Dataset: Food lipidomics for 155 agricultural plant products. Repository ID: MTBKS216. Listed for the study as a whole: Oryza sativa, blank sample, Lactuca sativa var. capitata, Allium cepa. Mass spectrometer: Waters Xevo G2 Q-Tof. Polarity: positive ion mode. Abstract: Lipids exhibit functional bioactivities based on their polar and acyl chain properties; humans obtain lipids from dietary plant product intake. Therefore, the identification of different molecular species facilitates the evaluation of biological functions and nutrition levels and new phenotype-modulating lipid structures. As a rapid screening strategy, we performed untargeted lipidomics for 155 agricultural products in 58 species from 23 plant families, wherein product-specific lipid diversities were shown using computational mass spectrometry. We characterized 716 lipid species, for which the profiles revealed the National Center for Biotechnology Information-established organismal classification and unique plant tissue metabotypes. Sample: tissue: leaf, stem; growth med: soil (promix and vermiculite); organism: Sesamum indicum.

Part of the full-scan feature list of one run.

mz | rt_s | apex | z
685.640 | 499 | 9.8e2 | -
1014.873 | 499 | 7.4e2 | 1
537.422 | 499 | 4.0e2 | -
837.765 | 499 | 3.5e2 | -
919.723 | 499 | 3.0e2 | -
714.673 | 500 | 5.8e2 | -
338.341 | 500 | 4.8e2 | -
183.140 | 500 | 4.7e2 | -
1190.995 | 500 | 4.0e2 | -
171.146 | 500 | 4.0e2 | -
167.032 | 500 | 3.3e2 | -
898.067 | 500 | 6.8e2 | 2
128.105 | 500 | 5.9e2 | -
927.844 | 500 | 5.1e2 | -
1308.958 | 500 | 4.3e2 | 1
756.553 | 500 | 4.1e2 | -
674.644 | 500 | 3.7e2 | -
1541.188 | 500 | 3.5e2 | -
1327.011 | 501 | 5.1e2 | 1
713.671 | 501 | 4.8e2 | -
920.721 | 501 | 3.9e2 | -
125.108 | 501 | 3.8e2 | -
188.961 | 501 | 3.8e2 | -
822.745 | 502 | 1.3e3 | -
861.772 | 502 | 7.2e2 | 1
170.135 | 502 | 5.7e2 | -
183.148 | 502 | 6.9e2 | -
714.655 | 502 | 6.8e2 | -
644.644 | 502 | 3.2e2 | -
139.120 | 502 | 2.9e2 | -
607.621 | 503 | 1.1e3 | 1
952.830 | 503 | 3.4e2 | -
429.375 | 503 | 3.3e2 | -
888.813 | 503 | 3.3e2 | -
887.074 | 503 | 7.9e2 | -
758.581 | 503 | 5.5e2 | -
798.745 | 503 | 4.7e2 | -
824.748 | 503 | 4.5e2 | -
980.864 | 503 | 2.9e2 | -
704.632 | 504 | 1.3e3 | 1
886.794 | 504 | 9.0e2 | -
188.956 | 504 | 5.2e2 | -
906.538 | 504 | 4.8e2 | 2
905.535 | 504 | 4.6e2 | -
861.790 | 504 | 4.4e2 | -
873.760 | 504 | 4.0e2 | -
967.872 | 504 | 4.0e2 | -
747.603 | 504 | 3.2e2 | -
860.759 | 504 | 1.2e3 | -
149.931 | 504 | 1.2e3 | -
409.382 | 504 | 1.2e3 | -
391.280 | 504 | 1.1e3 | 1
966.837 | 504 | 1.0e3 | -
941.833 | 504 | 7.5e2 | -
887.575 | 504 | 5.7e2 | -
1326.986 | 504 | 4.9e2 | -
129.104 | 504 | 3.6e2 | -
873.561 | 504 | 3.3e2 | -
118.086 | 504 | 3.1e2 | -
147.931 | 505 | 1.4e3 | -
863.785 | 505 | 7.4e2 | -
1203.333 | 505 | 4.0e2 | -
756.539 | 505 | 3.6e2 | -
972.876 | 505 | 7.0e2 | -
965.829 | 505 | 6.8e2 | -
589.594 | 505 | 5.9e2 | -
537.440 | 505 | 5.7e2 | -
872.762 | 505 | 5.1e2 | -
128.103 | 505 | 4.4e2 | -
894.560 | 505 | 4.0e2 | -
864.776 | 505 | 3.6e2 | -
926.799 | 505 | 1.0e3 | -
749.626 | 505 | 6.4e2 | -
1037.873 | 505 | 6.0e2 | -
151.124 | 505 | 4.7e2 | -
893.546 | 505 | 4.4e2 | -
860.798 | 505 | 4.1e2 | -
128.111 | 505 | 6.1e2 | -
965.849 | 505 | 5.8e2 | -
758.564 | 505 | 4.4e2 | -
760.583 | 505 | 3.8e2 | -
690.518 | 505 | 3.1e2 | -
831.561 | 505 | 3.1e2 | -
704.643 | 506 | 9.8e2 | -
996.886 | 506 | 8.5e2 | -
1202.327 | 506 | 7.1e2 | -
410.385 | 506 | 4.2e2 | -
698.662 | 506 | 4.1e2 | -
563.577 | 506 | 4.7e2 | -
706.647 | 506 | 4.3e2 | -
1322.901 | 506 | 4.3e2 | -
142.123 | 506 | 4.0e2 | -
906.059 | 506 | 3.8e2 | -
1022.869 | 506 | 3.6e2 | -
338.338 | 506 | 3.0e2 | -
973.868 | 506 | 6.8e2 | -
886.583 | 506 | 6.7e2 | -
747.611 | 506 | 5.4e2 | -
1037.916 | 506 | 4.2e2 | -
851.775 | 506 | 3.8e2 | -
1036.890 | 506 | 9.4e2 | -
1203.355 | 506 | 6.8e2 | 1
887.789 | 507 | 1.1e3 | -
149.024 | 507 | 6.8e2 | -
1204.342 | 507 | 6.3e2 | -
537.448 | 507 | 6.1e2 | -
861.776 | 507 | 5.2e2 | -
838.793 | 507 | 4.6e2 | -
1084.729 | 507 | 4.2e2 | -
896.782 | 507 | 3.9e2 | -
864.806 | 507 | 3.6e2 | -
863.802 | 507 | 3.1e2 | -
810.754 | 507 | 1.5e3 | -
875.777 | 507 | 6.0e2 | -
750.615 | 507 | 4.4e2 | -
427.383 | 507 | 3.9e2 | -
977.828 | 507 | 3.8e2 | -
169.127 | 507 | 3.0e2 | -
537.435 | 507 | 7.6e2 | -
1193.014 | 507 | 6.1e2 | -
824.761 | 507 | 5.1e2 | -
871.068 | 507 | 3.4e2 | -
997.876 | 507 | 3.2e2 | -
137.109 | 507 | 3.2e2 | -
784.579 | 507 | 3.0e2 | -
190.959 | 508 | 7.1e2 | -
951.805 | 508 | 5.0e2 | -
972.842 | 508 | 6.2e2 | -
912.803 | 508 | 3.5e2 | -
837.760 | 509 | 4.7e2 | -
873.586 | 509 | 4.5e2 | -
780.554 | 509 | 4.3e2 | -
853.729 | 509 | 9.1e2 | 1
301.216 | 509 | 5.0e2 | -
1191.991 | 509 | 4.9e2 | -
392.289 | 509 | 4.2e2 | -
862.809 | 509 | 3.2e2 | -
891.805 | 510 | 1.4e3 | -
948.784 | 510 | 1.4e3 | 1
886.564 | 510 | 6.4e2 | -
738.486 | 510 | 4.9e2 | -
964.859 | 510 | 4.7e2 | -
914.807 | 510 | 3.6e2 | -
766.664 | 510 | 2.9e2 | -
891.822 | 510 | 1.2e3 | 1
950.820 | 510 | 6.6e2 | -
1144.367 | 510 | 5.4e2 | -
919.806 | 510 | 3.3e2 | -
952.831 | 511 | 4.7e2 | -
918.797 | 511 | 3.3e2 | -
926.813 | 511 | 9.0e2 | -
1142.383 | 511 | 5.0e2 | -
965.868 | 511 | 3.9e2 | -
758.574 | 511 | 3.5e2 | -
837.786 | 511 | 3.2e2 | -
429.371 | 512 | 6.3e2 | -
904.823 | 512 | 6.2e2 | -
898.800 | 512 | 5.1e2 | -
966.838 | 512 | 5.1e2 | -
1145.374 | 512 | 4.8e2 | -
167.035 | 512 | 4.5e2 | -
171.148 | 512 | 4.1e2 | -
878.819 | 512 | 3.0e2 | -
917.819 | 513 | 1.4e3 | -
811.754 | 513 | 9.2e2 | -
948.811 | 513 | 7.6e2 | -
893.529 | 513 | 6.6e2 | -
887.584 | 513 | 5.5e2 | -
149.028 | 513 | 4.3e2 | -
918.851 | 513 | 3.8e2 | -
896.714 | 513 | 3.5e2 | -
930.831 | 513 | 3.4e2 | -
535.433 | 513 | 2.9e2 | -
704.620 | 513 | 9.0e2 | -
632.622 | 513 | 6.6e2 | -
990.870 | 513 | 5.6e2 | 1
913.799 | 513 | 4.5e2 | -
966.871 | 513 | 3.5e2 | -
879.743 | 514 | 1.3e3 | 1
925.820 | 514 | 1.3e3 | -
944.842 | 514 | 5.8e2 | 1
989.845 | 514 | 3.7e2 | -
944.855 | 515 | 9.3e2 | 1
669.612 | 515 | 9.2e2 | -
728.677 | 515 | 7.6e2 | -
728.687 | 515 | 9.2e2 | 1
690.515 | 515 | 3.4e2 | -
824.788 | 515 | 3.1e2 | -
836.771 | 516 | 8.6e2 | -
727.667 | 516 | 7.3e2 | -
155.113 | 516 | 4.6e2 | -
811.771 | 516 | 4.3e2 | -
633.631 | 516 | 4.2e2 | -
836.761 | 517 | 1.2e3 | -
834.710 | 517 | 1.1e3 | -
914.825 | 517 | 4.5e2 | -
207.158 | 517 | 4.2e2 | -
1037.908 | 517 | 5.6e2 | -
912.790 | 517 | 4.2e2 | -
906.760 | 517 | 4.1e2 | -
129.101 | 517 | 3.5e2 | -
838.776 | 517 | 3.3e2 | -
959.817 | 518 | 1.2e3 | 1
903.804 | 518 | 9.1e2 | -
928.822 | 518 | 7.3e2 | -
959.842 | 518 | 6.5e2 | -
917.835 | 518 | 6.2e2 | -
782.580 | 518 | 5.9e2 | -
905.745 | 518 | 5.9e2 | -
690.506 | 518 | 5.4e2 | -
890.796 | 518 | 4.4e2 | -
881.540 | 518 | 4.1e2 | -
905.539 | 518 | 3.0e2 | -
837.760 | 518 | 7.7e2 | -
1022.897 | 518 | 6.0e2 | -
877.818 | 518 | 5.7e2 | -
188.956 | 518 | 5.4e2 | -
1037.854 | 518 | 4.8e2 | -
970.830 | 518 | 3.9e2 | -
944.809 | 518 | 3.5e2 | -
1035.882 | 519 | 1.0e3 | -
710.678 | 519 | 5.6e2 | -
784.587 | 519 | 3.4e2 | -
893.526 | 519 | 5.3e2 | -
183.149 | 519 | 5.2e2 | -
139.124 | 519 | 5.0e2 | -
1569.441 | 519 | 4.3e2 | -
338.339 | 519 | 3.1e2 | -
970.860 | 519 | 2.9e2 | -
111.092 | 521 | 8.2e2 | -
852.795 | 521 | 3.2e2 | -
862.784 | 521 | 1.2e3 | -
712.671 | 521 | 8.5e2 | -
690.623 | 521 | 8.1e2 | -
682.650 | 521 | 6.4e2 | 1
873.579 | 521 | 4.9e2 | -
477.442 | 521 | 4.7e2 | -
915.836 | 521 | 3.6e2 | -
704.650 | 521 | 1.4e3 | -
903.849 | 521 | 3.1e2 | -
125.108 | 521 | 2.9e2 | -
410.382 | 522 | 1.2e3 | -
147.933 | 522 | 1.1e3 | -
169.135 | 522 | 9.4e2 | -
429.366 | 522 | 6.8e2 | -
711.691 | 522 | 3.2e2 | -
391.285 | 522 | 1.2e3 | 1
928.798 | 522 | 8.9e2 | -
863.790 | 522 | 7.0e2 | -
929.831 | 522 | 6.3e2 | -
1568.459 | 522 | 4.4e2 | -
980.845 | 522 | 3.9e2 | -
535.416 | 522 | 3.4e2 | -
969.852 | 522 | 3.3e2 | -
190.960 | 523 | 7.6e2 | -
780.540 | 523 | 3.8e2 | -
565.592 | 523 | 1.3e3 | 1
938.801 | 523 | 1.1e3 | -
583.623 | 523 | 9.4e2 | -
149.930 | 523 | 8.2e2 | -
850.789 | 523 | 7.0e2 | -
1020.864 | 523 | 6.4e2 | -
690.637 | 523 | 5.7e2 | -
427.374 | 523 | 5.0e2 | -
938.818 | 523 | 8.7e2 | -
967.838 | 523 | 5.6e2 | -
537.445 | 523 | 5.0e2 | -
893.521 | 523 | 4.0e2 | -
167.033 | 523 | 4.0e2 | -
142.125 | 523 | 3.4e2 | -
888.794 | 523 | 1.1e3 | -
594.614 | 523 | 5.0e2 | -
866.803 | 523 | 4.9e2 | -
784.558 | 523 | 3.9e2 | -
129.108 | 523 | 2.9e2 | -
565.586 | 524 | 1.5e3 | 1
712.694 | 524 | 7.0e2 | -
968.830 | 524 | 5.3e2 | -
395.365 | 524 | 4.1e2 | -
894.537 | 524 | 4.1e2 | -
427.383 | 524 | 3.3e2 | -
188.960 | 524 | 7.8e2 | -
149.028 | 524 | 7.8e2 | -
782.565 | 524 | 5.0e2 | -
939.835 | 524 | 1.1e3 | -
707.654 | 524 | 7.4e2 | 1
864.799 | 524 | 7.0e2 | -
111.094 | 524 | 6.2e2 | -
1568.431 | 524 | 6.1e2 | -
758.565 | 524 | 5.8e2 | -
784.540 | 524 | 5.6e2 | -
995.852 | 524 | 4.7e2 | -
690.613 | 524 | 4.5e2 | -
710.672 | 524 | 3.9e2 | -
796.731 | 524 | 3.5e2 | -
191.181 | 524 | 3.4e2 | -
940.816 | 524 | 3.1e2 | -
931.773 | 524 | 3.0e2 | -
888.806 | 524 | 7.5e2 | -
128.108 | 524 | 5.5e2 | -
199.168 | 524 | 4.2e2 | -
203.182 | 525 | 4.8e2 | -
887.580 | 525 | 3.8e2 | -
592.620 | 525 | 3.6e2 | -
609.636 | 525 | 1.1e3 | -
887.067 | 525 | 5.9e2 | -
149.933 | 525 | 5.7e2 | -
151.122 | 525 | 4.9e2 | -
217.198 | 525 | 4.2e2 | -
170.134 | 525 | 6.4e2 | -
188.962 | 525 | 6.1e2 | -
951.824 | 525 | 5.4e2 | -
429.374 | 525 | 5.3e2 | -
902.818 | 525 | 5.2e2 | -
882.053 | 525 | 4.4e2 | -
139.129 | 525 | 4.0e2 | -
1567.436 | 525 | 3.5e2 | 1
149.024 | 525 | 1.0e3 | -
1569.468 | 525 | 6.7e2 | -
1020.874 | 525 | 6.0e2 | 1
904.828 | 525 | 4.9e2 | -
171.152 | 525 | 4.7e2 | -
839.770 | 525 | 3.6e2 | -
1193.020 | 525 | 3.5e2 | -
114.094 | 525 | 3.0e2 | -
147.929 | 526 | 8.0e2 | -
167.034 | 526 | 3.5e2 | -
886.587 | 526 | 3.2e2 | -
836.755 | 526 | 2.9e2 | -
888.793 | 526 | 9.4e2 | -
591.602 | 526 | 7.0e2 | 1
968.859 | 526 | 5.9e2 | -
967.836 | 526 | 5.3e2 | -
392.281 | 526 | 4.5e2 | -
940.836 | 526 | 4.3e2 | -
301.216 | 526 | 3.4e2 | -
128.111 | 526 | 2.9e2 | -
893.532 | 526 | 6.3e2 | -
929.817 | 526 | 3.0e2 | -
853.810 | 526 | 2.9e2 | -
939.817 | 527 | 7.9e2 | -
865.800 | 527 | 6.6e2 | -
591.611 | 527 | 6.5e2 | -
889.826 | 527 | 5.7e2 | -
867.821 | 527 | 5.3e2 | -
1277.369 | 527 | 3.9e2 | -
954.865 | 527 | 3.6e2 | -
826.771 | 527 | 7.3e2 | -
887.083 | 527 | 4.6e2 | -
968.803 | 527 | 3.8e2 | -
219.175 | 527 | 3.1e2 | -
535.434 | 527 | 2.9e2 | -
712.665 | 527 | 6.4e2 | -
427.376 | 527 | 4.5e2 | -
876.764 | 527 | 4.0e2 | -
1196.030 | 527 | 3.3e2 | -
940.815 | 527 | 6.7e2 | -
864.802 | 527 | 6.1e2 | -
170.126 | 527 | 5.3e2 | -
155.118 | 527 | 4.8e2 | -
892.822 | 527 | 4.8e2 | -
118.089 | 527 | 3.6e2 | -
992.855 | 528 | 4.0e2 | -
891.815 | 528 | 3.9e2 | -
967.819 | 528 | 3.8e2 | -
915.819 | 528 | 3.5e2 | -
941.845 | 528 | 3.3e2 | -
865.784 | 528 | 6.2e2 | -
338.347 | 528 | 4.0e2 | -
537.436 | 528 | 3.9e2 | -
863.785 | 528 | 3.3e2 | -
968.858 | 528 | 9.9e2 | 1
887.068 | 528 | 6.9e2 | -
952.829 | 528 | 6.1e2 | -
183.151 | 528 | 3.7e2 | -
928.817 | 529 | 1.3e3 | -
878.815 | 529 | 7.6e2 | -
822.747 | 529 | 7.4e2 | -
128.106 | 529 | 5.7e2 | -
1005.873 | 529 | 5.9e2 | 1
954.861 | 529 | 5.6e2 | -
714.484 | 529 | 3.1e2 | -
810.751 | 529 | 3.0e2 | -
784.528 | 529 | 3.0e2 | -
716.523 | 529 | 5.2e2 | -
338.339 | 529 | 3.9e2 | -
929.832 | 529 | 3.2e2 | -
967.842 | 529 | 8.6e2 | -
888.802 | 529 | 5.9e2 | -
1028.854 | 529 | 4.7e2 | 1
1036.927 | 529 | 3.7e2 | -
893.550 | 529 | 3.6e2 | -
678.614 | 530 | 1.0e3 | 1
891.812 | 530 | 8.0e2 | -
952.839 | 530 | 7.4e2 | -
907.790 | 530 | 6.0e2 | -
964.812 | 530 | 5.6e2 | -
853.765 | 530 | 4.5e2 | -
870.565 | 530 | 3.8e2 | -
1276.336 | 530 | 3.7e2 | 1
